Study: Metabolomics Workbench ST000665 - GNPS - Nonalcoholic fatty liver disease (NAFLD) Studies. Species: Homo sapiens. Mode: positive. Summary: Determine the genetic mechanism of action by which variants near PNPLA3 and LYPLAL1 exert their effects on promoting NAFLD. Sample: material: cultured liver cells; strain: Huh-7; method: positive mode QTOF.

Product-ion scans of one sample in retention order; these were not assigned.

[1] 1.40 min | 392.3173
392.3195; 100.0
291.1632; 22.6
357.2997; 10.2
339.2961; 4.6
149.0255; 3.8
113.0591; 3.4
351.1801; 3.4
168.0688; 3.1
271.9436; 2.9
150.0291; 2.1

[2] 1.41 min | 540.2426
540.2442; 100.0
479.1855; 57.0
497.2013; 6.7
343.2000; 6.6
192.9545; 3.7
327.2031; 2.5
497.2291; 2.1
399.2961; 1.5
177.1127; 1.5
538.7123; 1.3

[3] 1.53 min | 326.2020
267.1638; 100.0
326.1994; 31.4
285.1732; 19.8
309.2249; 19.5
309.2065; 10.4
291.2284; 9.0
267.2307; 6.5
234.1973; 6.3
161.1304; 4.5
235.2044; 4.1

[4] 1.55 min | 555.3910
497.3410; 100.0
267.1625; 73.0
495.3692; 47.8
497.2756; 46.9
555.3909; 40.2
184.0710; 34.8
285.1686; 23.1
372.1047; 18.2
327.1832; 13.6
185.0798; 12.3

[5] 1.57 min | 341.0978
341.0948; 100.0
219.1344; 12.4
229.0364; 9.4
163.1118; 5.7
158.9974; 4.6
182.0754; 4.1
152.0625; 3.8
135.0774; 3.5
145.1101; 3.5
165.0686; 3.1

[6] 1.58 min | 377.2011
317.1797; 100.0
256.9652; 71.2
274.9762; 10.0
377.2001; 7.7
335.1845; 4.8
317.0183; 3.8
98.9754; 3.0
316.9872; 3.0
360.2967; 2.1
195.0402; 2.1

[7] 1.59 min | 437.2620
317.1779; 100.0
377.1972; 19.6
59.0631; 12.2
256.9619; 5.9
318.1786; 5.0
333.1701; 2.9
420.3204; 2.2
243.0887; 2.1

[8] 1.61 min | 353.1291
293.1784; 100.0
311.1903; 13.1
353.1274; 5.1
294.1853; 2.9
292.2516; 2.4
232.9809; 2.2

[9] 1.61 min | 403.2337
367.1955; 100.0
344.2771; 25.1
85.0303; 16.7
129.0163; 14.0
273.0927; 10.2
185.0824; 10.1
343.2711; 9.1
87.0355; 8.6
59.0614; 8.3
287.2742; 6.3

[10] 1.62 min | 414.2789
294.1817; 100.0
293.1794; 27.8
397.2931; 27.0
100.1127; 23.4
271.1536; 23.1
354.2024; 18.9
312.1910; 12.8
414.2837; 7.9
311.1909; 6.5
379.2841; 5.6

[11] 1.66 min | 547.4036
184.0739; 100.0
293.1795; 27.4
185.0769; 25.8
487.2081; 19.4
529.3513; 8.8
311.1906; 4.8
125.0000; 4.2
232.9844; 3.8
86.0974; 2.5

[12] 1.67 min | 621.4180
367.1949; 100.0
522.3549; 12.6
621.4135; 11.2
184.0731; 5.0
561.2227; 3.5

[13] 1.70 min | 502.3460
502.3482; 100.0
443.2702; 34.6
361.2742; 11.2
459.2543; 7.8
399.2548; 7.3
339.2925; 6.4
313.2748; 5.2
161.0197; 4.2
485.3497; 4.1
104.1054; 3.7

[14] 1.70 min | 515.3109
515.3158; 100.0
104.1088; 11.8
478.2634; 10.1
478.3163; 7.6
295.1956; 7.5
485.7793; 5.6
478.3372; 5.2
455.1589; 4.8
313.2757; 4.2
184.0706; 3.0

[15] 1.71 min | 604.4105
546.3561; 100.0
184.0734; 35.3
544.3364; 30.1
604.4123; 16.3
485.2625; 7.8
528.3454; 3.8

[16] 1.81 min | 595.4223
496.3408; 100.0
401.1935; 66.9
184.0730; 50.3
535.2305; 17.8
293.1789; 16.5
401.3463; 14.9
267.1640; 12.9
185.0759; 11.5
537.2220; 10.9
461.1921; 9.1

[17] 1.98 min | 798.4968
518.2563; 100.0
798.5042; 94.5
457.2068; 91.4
475.2182; 19.3
737.4453; 15.5
518.3033; 13.3
475.2022; 9.6
470.2915; 5.6
556.8422; 4.0
736.3815; 3.5

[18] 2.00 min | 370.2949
261.2219; 100.0
353.2707; 90.8
243.2104; 81.6
370.2922; 51.3
335.2582; 45.0
177.1654; 24.5
121.1010; 20.6
145.1007; 17.4
131.0867; 13.4
173.1354; 13.1

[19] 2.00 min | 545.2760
217.0183; 100.0
486.2667; 21.1
545.2804; 17.0
351.2486; 6.1
485.2701; 5.9
340.2918; 2.2

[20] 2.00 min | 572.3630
572.3701; 100.0
184.0728; 36.6
554.3625; 11.5
513.2271; 5.2
513.2931; 5.0
104.1083; 3.1
258.1065; 2.7
273.0137; 2.6
86.0987; 1.4
378.2858; 1.3

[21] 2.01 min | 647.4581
647.4540; 100.0
319.1946; 22.5
293.1784; 13.5
367.2157; 6.2
587.4343; 3.4
184.0732; 3.4
337.2060; 3.1
311.1873; 2.7
588.3254; 0.9
283.2967; 0.7

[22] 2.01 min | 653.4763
325.2138; 100.0
351.2505; 23.9
653.4711; 23.6
282.2784; 8.1
300.2898; 7.5

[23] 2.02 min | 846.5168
846.5184; 100.0
785.4660; 53.1
457.2031; 23.9
518.2566; 21.0
475.2139; 7.5
518.3250; 4.4
828.5075; 2.6
184.0732; 2.5
351.2455; 2.2
682.3839; 1.2

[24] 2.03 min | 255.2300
149.1348; 100.0
195.0345; 78.3
237.2231; 42.0
116.9671; 34.0
69.0709; 24.4
135.1191; 24.4
57.0772; 19.0
198.1280; 17.7
116.9776; 17.5
183.0769; 17.0

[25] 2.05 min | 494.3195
195.0350; 100.0
494.3254; 28.0
116.9678; 16.0
282.2790; 6.5
184.0744; 5.3
300.2889; 3.3
134.9769; 2.5

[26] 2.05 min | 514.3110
457.1981; 100.0
184.0743; 81.7
510.3434; 45.7
483.7849; 41.5
496.3414; 30.0
433.2707; 22.4
186.0767; 22.1
185.0761; 21.2
104.1101; 20.6
510.3581; 18.3

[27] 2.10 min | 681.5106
352.2549; 100.0
351.2511; 98.7
353.2546; 93.7
681.5011; 59.0
410.2937; 5.0
621.4304; 5.0
646.5008; 4.5
621.4750; 4.5
664.5269; 4.3
621.3120; 3.0

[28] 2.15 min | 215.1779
113.9510; 100.0
154.9778; 96.5
215.1788; 31.7
131.9611; 19.1
71.9420; 10.7
141.9515; 9.5
131.0817; 5.7
69.9577; 5.4
174.0119; 5.3
155.9840; 5.0

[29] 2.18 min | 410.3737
410.3764; 100.0
149.0240; 72.4
59.0627; 50.7
393.2265; 28.4
351.2535; 13.1
279.1598; 8.7
167.0341; 6.9
369.2130; 5.8
261.1550; 5.1
393.3210; 4.3

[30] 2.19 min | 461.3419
59.0629; 100.0
461.3359; 55.5
341.2356; 7.2
327.2143; 6.5
281.2147; 4.8
359.2684; 4.4
401.2595; 4.4
175.0432; 4.2
401.3179; 3.7
195.0353; 2.9

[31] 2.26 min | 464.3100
464.3145; 100.0
345.2122; 22.8
292.2975; 19.6
310.3112; 14.1
446.3082; 9.6
171.1390; 8.6
303.2267; 7.7
404.2532; 4.2
59.0625; 3.7
404.1814; 3.7

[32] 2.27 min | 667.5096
351.2520; 100.0
339.2510; 39.7
411.0411; 30.9
607.4748; 25.5
217.0167; 18.3
566.4134; 11.7
310.1692; 10.1
411.2566; 4.4
184.0735; 3.8
607.3185; 3.5

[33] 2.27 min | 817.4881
817.4815; 100.0
561.2320; 67.4
487.2020; 18.6
415.2083; 7.5
489.2255; 5.8
325.0389; 4.1
439.3210; 4.0
489.1591; 3.1
757.3716; 2.9
232.9821; 2.6

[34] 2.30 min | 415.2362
295.1941; 100.0
313.2048; 22.4
355.2171; 19.9
373.2301; 4.5
303.0806; 2.3

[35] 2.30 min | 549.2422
489.2230; 100.0
232.9841; 28.9
195.0369; 20.0
507.2322; 9.1
250.9948; 6.7
293.0071; 6.6
184.0696; 5.9
532.2892; 5.6
295.1905; 4.2
146.8745; 2.6

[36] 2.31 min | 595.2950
401.2671; 100.0
217.0170; 63.9
401.1963; 36.1
595.2955; 34.2
535.1740; 7.2
537.3776; 4.3
475.2466; 3.8
339.2465; 3.8
457.3622; 2.7
279.2149; 2.4

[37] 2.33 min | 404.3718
404.3732; 100.0
345.2112; 45.2
312.3248; 27.6
363.2213; 4.0
363.1795; 3.7
312.2361; 3.2
322.3119; 2.6
346.2236; 2.6
369.2972; 2.4
372.2882; 1.9

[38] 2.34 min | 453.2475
319.1953; 100.0
333.2101; 88.6
259.0675; 34.6
393.2325; 30.6
395.2215; 14.9
217.0197; 11.1
435.3170; 10.4
337.2072; 10.3
393.1711; 8.9
351.2234; 8.9

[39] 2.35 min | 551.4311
295.1943; 100.0
551.4309; 94.5
313.2057; 43.7
184.0703; 37.0
195.0362; 24.1
431.1788; 23.9
491.2340; 23.4
295.2180; 20.4
491.1829; 17.0
185.0711; 11.4

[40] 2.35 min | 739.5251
739.5306; 100.0
385.2865; 20.1
433.0324; 6.5
396.2258; 5.6
361.2943; 4.8
238.9981; 3.6
395.2183; 3.4
217.0186; 2.9
397.2941; 2.8
411.2137; 2.7

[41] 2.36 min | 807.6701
789.5206; 100.0
453.1855; 91.4
747.4810; 89.1
401.2611; 71.3
402.2583; 52.8
789.5314; 51.9
453.2013; 44.1
319.2025; 42.4
402.2867; 42.3
747.5092; 39.6

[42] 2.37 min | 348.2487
348.2525; 100.0
313.2723; 16.8
113.0586; 12.5
304.2621; 12.4
331.2680; 12.2
331.2845; 12.2
295.2240; 10.2
221.2241; 8.6
257.2415; 5.1
69.0357; 3.9

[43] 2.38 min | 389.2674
389.2663; 100.0
195.0356; 89.7
116.9679; 30.2
371.0536; 22.7
329.2337; 5.4
134.9782; 3.7
152.9888; 2.2

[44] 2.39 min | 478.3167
478.3169; 100.0
100.1124; 37.0
345.2110; 20.5
418.2685; 15.3
443.3320; 7.6
441.9809; 7.3
371.1009; 7.0
195.0353; 6.9
418.1623; 6.6
418.1808; 5.3

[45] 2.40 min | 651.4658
345.2094; 100.0
184.0728; 30.6
363.2230; 6.3
185.0762; 5.7
395.2210; 4.7

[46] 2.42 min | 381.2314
321.2109; 100.0
339.2216; 14.0
381.2334; 10.6

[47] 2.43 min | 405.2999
345.2097; 100.0
405.2973; 46.8
363.2219; 8.0
313.2542; 6.5
387.2859; 3.5
295.2369; 2.2
344.1093; 2.1
346.2192; 2.0

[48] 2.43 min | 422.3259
321.2105; 100.0
405.3005; 15.5
339.2197; 13.9
313.2541; 11.1
422.3298; 8.3
381.2314; 7.6
387.2948; 4.2
131.0847; 3.1
173.1324; 2.8
295.2422; 2.6

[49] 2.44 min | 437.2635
336.1851; 100.0
354.1938; 9.8
59.0629; 8.2
377.2140; 6.4
396.2089; 5.5
377.2352; 4.7
396.2289; 2.5
419.3554; 2.4
377.2551; 2.2
321.2051; 2.1

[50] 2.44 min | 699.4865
343.1962; 100.0
516.3716; 83.6
640.3704; 71.3
345.2171; 47.1
417.2282; 26.2
417.1548; 20.8
319.1905; 15.1
345.1969; 13.9
393.2295; 10.8
184.0732; 9.2

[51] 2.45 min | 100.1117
55.0567; 100.0
83.0872; 69.8
100.1142; 52.4
53.0407; 3.3

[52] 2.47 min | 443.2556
323.2159; 100.0
443.2550; 81.1
322.2133; 30.6
321.2123; 24.5
383.2329; 21.9
341.2279; 13.4
339.2188; 7.2
340.2200; 6.3
381.2312; 4.7
422.7915; 3.3

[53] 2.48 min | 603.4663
321.2107; 100.0
603.4656; 52.7
339.2211; 16.7

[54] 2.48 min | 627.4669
345.2110; 100.0
627.4623; 64.1
363.2206; 11.7
321.2079; 6.4
339.2372; 3.3
321.2281; 2.7
567.2518; 2.1

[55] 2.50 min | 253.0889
195.0362; 100.0
116.9677; 74.4
59.0623; 36.8
253.0906; 10.1
134.9790; 4.7
114.9526; 3.4
88.9370; 3.1
152.9883; 2.8

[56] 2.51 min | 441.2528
321.2103; 100.0
381.2310; 16.3
339.2205; 14.7

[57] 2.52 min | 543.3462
543.3461; 100.0
506.3534; 11.7
104.1073; 10.4
483.2105; 6.4
506.3796; 5.8
459.2229; 5.4
513.8167; 4.8
402.2660; 4.6
341.3023; 4.4
447.2959; 3.6

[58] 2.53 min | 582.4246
524.3726; 100.0
300.2904; 21.5
582.4238; 12.4
184.0735; 11.5
506.3610; 6.5
104.1072; 2.4

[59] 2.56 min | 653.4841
371.2239; 100.0
653.4874; 21.4
477.3565; 14.5
618.3672; 4.7
618.3951; 2.5

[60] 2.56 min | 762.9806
524.3685; 100.0
762.9755; 33.1
702.4653; 23.6
372.2334; 15.1
702.4999; 15.1
184.0746; 12.9
582.2456; 8.6
557.2040; 8.4
732.4002; 7.7
506.3733; 7.2

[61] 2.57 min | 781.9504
427.2772; 100.0
781.9528; 83.4
720.8972; 57.4
377.2411; 21.7
619.2164; 12.4
720.9199; 10.0
459.2133; 8.0
377.2699; 7.2
199.1218; 7.0
525.3732; 5.7

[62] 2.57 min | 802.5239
802.5280; 100.0
520.2697; 84.0
459.2202; 34.7
741.4717; 34.2
477.2278; 7.0
538.2825; 5.2
643.4536; 3.9
464.2347; 2.0
784.4995; 2.0

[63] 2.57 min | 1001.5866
1001.5856; 100.0
940.5358; 22.8
879.4821; 17.1
897.4922; 6.4
520.2798; 4.1
897.5186; 2.2
958.5417; 2.2
582.2398; 2.1
983.5878; 1.8
613.2120; 1.6

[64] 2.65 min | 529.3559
529.3543; 100.0
122.0711; 34.5
408.2931; 33.4
126.0379; 2.8
335.2166; 2.7

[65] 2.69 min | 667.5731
337.2918; 100.0
667.5692; 14.9
359.2222; 5.1
581.2488; 4.2
637.3036; 2.4

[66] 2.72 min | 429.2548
429.2504; 100.0
295.1948; 78.3
313.2065; 15.7
369.2289; 11.4
309.2116; 7.0
371.0596; 2.9
327.2194; 2.6
371.2300; 2.0

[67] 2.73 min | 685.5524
354.2696; 100.0
353.2657; 92.8
355.2677; 84.2
650.5498; 10.8
354.2394; 9.0
625.5134; 8.5
365.2516; 5.7
403.2850; 5.1
659.2935; 4.3
341.0103; 3.9

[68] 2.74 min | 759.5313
403.2808; 100.0
759.5237; 45.5
429.2501; 32.2
699.4891; 20.1
379.2816; 9.8
295.1956; 8.4
451.2391; 4.0
387.2410; 3.7
625.4335; 3.4
625.4626; 3.1

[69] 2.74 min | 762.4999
762.5031; 100.0
432.2262; 38.2
295.1949; 12.0
702.5087; 6.7
726.5203; 5.4
441.9884; 5.2
403.2884; 4.0
184.0763; 3.8
744.4916; 3.7
369.2359; 3.7

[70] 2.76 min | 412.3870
412.3875; 100.0
217.0152; 88.9
218.0215; 85.0
59.0620; 50.7
353.2668; 24.2
100.1127; 19.9
395.2426; 14.8
352.2261; 12.0
292.9978; 11.9
232.9887; 9.0

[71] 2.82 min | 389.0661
195.0355; 100.0
116.9676; 29.5
371.0556; 18.8
389.0709; 5.0
134.9783; 4.8

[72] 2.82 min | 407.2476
347.2255; 100.0
315.2652; 12.0
389.3067; 7.2
348.2376; 6.5
365.2311; 5.6
297.2598; 5.3
365.2489; 4.5
133.1017; 3.9
173.1343; 3.4
135.1180; 3.4

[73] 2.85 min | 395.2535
395.2549; 100.0
321.2076; 20.4
201.0468; 16.6
335.2265; 4.5
219.0498; 4.4
140.9889; 2.3
98.9385; 1.3
105.0737; 0.7
378.2648; 0.6
339.2269; 0.6

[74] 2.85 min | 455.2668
321.2109; 100.0
455.2691; 59.4
395.2483; 21.8
339.2216; 13.1

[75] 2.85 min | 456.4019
322.2142; 100.0
321.2090; 26.8
396.2479; 20.0
100.1127; 16.9
340.2209; 10.1
456.4046; 7.2
339.2213; 3.8
395.2531; 3.3
378.2497; 2.2

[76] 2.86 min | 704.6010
331.2853; 100.0
357.3002; 82.6
313.2738; 73.3
348.3111; 48.7
339.2895; 44.2
374.3261; 32.1
265.2530; 23.7
239.2362; 17.4
347.2272; 8.1
247.2449; 7.5

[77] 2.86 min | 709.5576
353.2630; 100.0
379.2829; 72.8

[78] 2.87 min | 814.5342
458.2428; 100.0
814.5344; 95.5
321.2094; 22.6
395.2471; 12.6
754.5363; 4.0
339.2209; 3.8

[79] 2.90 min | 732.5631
357.3010; 100.0
358.3045; 95.8
359.3060; 65.1
376.3265; 54.9
376.2746; 50.0
375.3307; 46.5
339.2904; 44.2
340.2936; 42.8
374.3271; 42.2
554.4208; 37.2

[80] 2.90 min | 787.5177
787.5131; 100.0
321.2106; 22.8
431.2235; 22.6
395.2475; 17.7
659.4915; 11.7
751.5426; 9.3
339.2199; 4.0
677.5095; 3.6
430.3026; 2.6
429.2968; 1.5

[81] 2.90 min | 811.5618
455.2679; 100.0
811.5597; 91.1
321.2102; 35.9
395.2462; 27.8
751.5390; 14.2
659.4922; 11.2
339.2224; 5.9
677.5018; 2.3

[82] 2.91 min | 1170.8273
814.5375; 100.0
458.2448; 36.3
752.5417; 13.9
751.5427; 8.1
1170.8245; 6.4
659.4983; 3.6
660.4987; 3.5
321.2103; 3.5
395.2528; 2.5

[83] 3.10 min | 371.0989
195.0362; 100.0
116.9687; 68.0
329.0131; 27.1
59.0624; 15.5
310.9998; 15.4
267.0012; 14.8
268.9480; 14.0
355.0684; 12.5
268.2652; 11.5
353.0450; 10.7

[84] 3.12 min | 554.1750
371.1028; 100.0
355.0713; 78.5
223.0642; 26.4
281.0513; 24.1
554.1785; 20.9
266.9997; 19.5
207.0330; 9.8
537.1492; 7.4
297.0826; 5.9
519.1386; 4.7

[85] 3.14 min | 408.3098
408.3073; 100.0
250.1777; 92.7
221.1747; 64.8
266.1721; 39.5
362.3055; 20.5
406.2922; 20.1
149.0222; 18.0
81.0195; 13.9
206.1508; 9.5
391.3433; 8.6

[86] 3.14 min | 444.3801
444.3801; 100.0
59.0624; 63.6
324.2287; 11.9
100.1106; 4.4
384.2653; 3.6
250.1844; 2.5
342.2411; 2.4
310.2150; 2.0
88.0766; 2.0
409.3743; 1.9

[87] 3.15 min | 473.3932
195.0356; 100.0
279.0896; 55.0
473.3990; 46.6
237.0803; 32.2
88.0763; 24.9
116.9685; 19.9
413.2350; 16.4
201.0456; 5.3
413.0283; 5.0
59.0610; 4.8

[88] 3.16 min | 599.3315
217.0173; 100.0
405.2989; 45.1
599.3281; 27.3
539.2350; 11.5
590.8831; 4.4
195.0374; 4.2
314.9913; 2.3
373.2522; 2.3
133.0858; 2.1

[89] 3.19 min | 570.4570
570.4548; 100.0
371.2285; 26.4
553.4236; 9.7
133.0866; 7.4
459.0310; 6.8
177.1141; 5.4
195.0327; 5.4
235.0824; 4.1
428.9868; 4.1
196.0383; 3.7

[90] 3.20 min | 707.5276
373.2407; 100.0
707.5289; 59.9
363.3117; 10.3
391.2528; 7.3
346.3011; 6.4
423.2576; 6.0
351.3061; 4.8
345.2998; 4.2
328.2988; 4.0
327.2949; 3.2

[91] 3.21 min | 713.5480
379.2583; 100.0
368.2861; 89.4
369.2906; 62.1
367.2818; 57.8
713.5580; 44.0
593.5249; 4.3
653.5483; 2.9
653.5689; 2.9
671.5977; 2.8
696.4801; 2.8

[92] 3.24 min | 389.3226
195.0365; 100.0
116.9684; 30.0
389.3240; 25.0
371.0550; 19.9
329.2442; 19.6
134.9773; 3.8

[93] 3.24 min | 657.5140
373.2428; 100.0
657.5096; 37.4
391.2408; 6.5
217.0180; 2.7

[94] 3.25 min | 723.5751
379.2811; 100.0
367.2825; 44.1
663.5087; 4.0
622.4730; 2.8

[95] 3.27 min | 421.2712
421.2769; 100.0
363.3398; 40.8
361.2448; 12.4
326.0393; 11.5
314.0086; 9.1
339.2079; 8.4
195.0395; 7.5
403.3573; 7.0
298.0117; 7.0
361.2315; 6.7

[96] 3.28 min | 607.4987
323.2278; 100.0
607.5021; 92.1
341.2372; 23.1
547.2596; 10.2
435.2636; 5.0
262.9807; 4.2
217.0188; 4.1
413.2631; 3.6
413.2842; 3.2
367.2755; 3.0

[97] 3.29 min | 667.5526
323.2256; 100.0
607.4983; 90.3
309.2102; 41.6
341.2352; 26.5
383.2422; 11.4
625.5122; 10.5
327.2189; 6.1
324.2256; 2.9
649.4911; 2.5
401.2474; 2.5

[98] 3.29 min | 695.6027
351.3078; 100.0
695.6007; 25.6
411.0465; 20.0
217.0196; 9.1
580.5283; 7.4
501.3251; 4.1
350.2946; 2.7
329.2369; 2.7
429.0393; 2.6
369.3246; 2.5

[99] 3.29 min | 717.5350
373.2405; 100.0
717.5385; 69.2
682.5063; 23.3
433.0257; 12.1
398.2281; 8.7
227.1282; 7.3
657.5090; 6.0
239.0027; 5.2
433.2578; 5.0
657.4948; 4.3

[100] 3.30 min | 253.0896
195.0365; 100.0
116.9681; 69.4
59.0628; 39.4
253.0912; 9.2
134.9798; 5.8
88.9378; 3.1
114.9511; 2.7

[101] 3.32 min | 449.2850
367.2812; 100.0
449.2847; 40.4
389.2650; 27.1
195.0363; 17.0
407.2674; 12.5
116.9669; 9.6
315.2270; 7.6
104.9927; 5.6
59.0638; 5.1
137.0142; 2.7

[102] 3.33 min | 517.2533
517.2542; 100.0
232.9846; 29.5
250.9868; 11.9
457.2816; 11.5
148.8889; 9.2
146.8717; 5.8
235.0716; 4.9
323.2339; 3.9
310.2784; 3.8
59.0608; 3.3

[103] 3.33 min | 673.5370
329.2425; 100.0
673.5328; 83.9
367.2824; 16.8
656.4993; 8.7
389.2672; 8.0
574.4018; 7.1
195.0384; 4.8
389.2543; 4.2
532.0295; 3.9
532.4072; 3.9

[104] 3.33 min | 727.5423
667.5173; 100.0
607.4957; 24.4
443.2682; 21.0
323.2260; 18.1
309.2111; 12.5
383.2555; 8.9
367.2831; 4.6
327.2230; 3.2
649.4954; 3.0
441.9911; 2.5

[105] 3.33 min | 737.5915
393.2981; 100.0
427.0157; 93.3
367.2816; 69.3
737.5881; 25.5
445.0241; 20.1
355.2604; 10.8
543.3050; 8.3
324.9174; 7.7
232.9798; 7.3
342.9183; 4.9

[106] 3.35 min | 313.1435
149.0235; 100.0
91.0556; 72.6
205.0843; 29.6
296.1908; 19.6
296.2237; 7.5
285.1064; 5.5
277.2178; 3.6
59.0627; 2.5

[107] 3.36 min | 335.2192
335.2201; 100.0
318.2881; 4.7
95.0849; 3.8
318.2685; 2.3
141.1294; 2.1
67.0576; 1.1
117.0741; 0.9
195.0339; 0.9
294.0064; 0.7
195.0927; 0.6

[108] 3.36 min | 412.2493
217.0173; 100.0
218.0211; 91.1
100.1126; 29.9
293.0046; 25.9
412.2475; 18.9
352.0450; 14.7
232.9829; 14.6
352.3127; 8.8
303.2682; 8.2
377.3485; 7.4

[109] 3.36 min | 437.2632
355.2567; 100.0
59.0630; 45.4
377.2479; 23.0
256.9654; 21.4
274.9782; 14.7
420.3614; 10.9
402.3168; 9.5
243.0835; 7.4
184.0707; 6.4
316.9926; 6.3

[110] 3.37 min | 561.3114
217.0169; 100.0
561.3163; 26.3
367.2828; 11.7
195.0308; 11.5
501.3049; 8.6
238.9992; 4.7
367.2317; 4.4
367.2966; 4.4
466.3625; 3.3

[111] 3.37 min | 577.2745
195.0338; 100.0
517.2523; 89.7
517.2292; 51.8
217.0175; 36.8
232.9811; 30.2
293.0115; 19.9
383.3090; 15.1
447.2959; 13.6
116.9638; 11.2
568.8496; 7.7

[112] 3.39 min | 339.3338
310.3112; 100.0
339.3364; 41.9
282.2804; 18.4
158.9971; 13.1
219.0102; 4.2
98.9750; 4.1
256.9679; 3.2
296.2972; 3.1
322.2786; 2.9
101.1079; 2.0

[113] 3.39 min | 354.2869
354.2916; 100.0
103.0766; 23.5
321.2999; 20.3
175.1326; 12.2
336.3247; 12.2
337.2451; 11.5
294.2807; 11.4
312.3289; 11.1
233.9775; 7.5
336.3618; 6.4

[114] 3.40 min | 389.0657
195.0363; 100.0
116.9680; 28.6
371.0565; 19.2
389.0646; 6.7
134.9788; 4.1

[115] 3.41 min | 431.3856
237.0843; 100.0
195.0365; 82.2
116.9683; 20.5
371.2360; 14.5
389.2378; 11.1
349.2462; 11.1
429.8792; 8.1
244.1924; 4.1
228.1981; 3.9
217.0211; 3.2

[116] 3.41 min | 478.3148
478.3126; 100.0
100.1131; 39.1
195.0393; 37.4
419.3105; 16.3
393.2919; 11.6
437.3007; 8.9
355.0759; 8.0
83.0846; 6.8
461.3720; 4.6
116.9692; 4.0

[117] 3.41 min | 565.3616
565.3625; 100.0
371.0538; 43.0
195.0365; 30.4
505.3494; 8.8
329.0056; 5.3
435.3040; 4.2
349.2280; 4.1
116.9709; 4.0
548.3426; 3.4
232.9918; 3.1

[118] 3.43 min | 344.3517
327.0775; 100.0
344.3515; 85.4
326.3393; 12.9
284.2948; 12.1
327.1970; 10.0
215.0249; 6.0
152.0619; 4.4
233.0341; 3.9
174.9952; 3.1
133.0861; 2.5
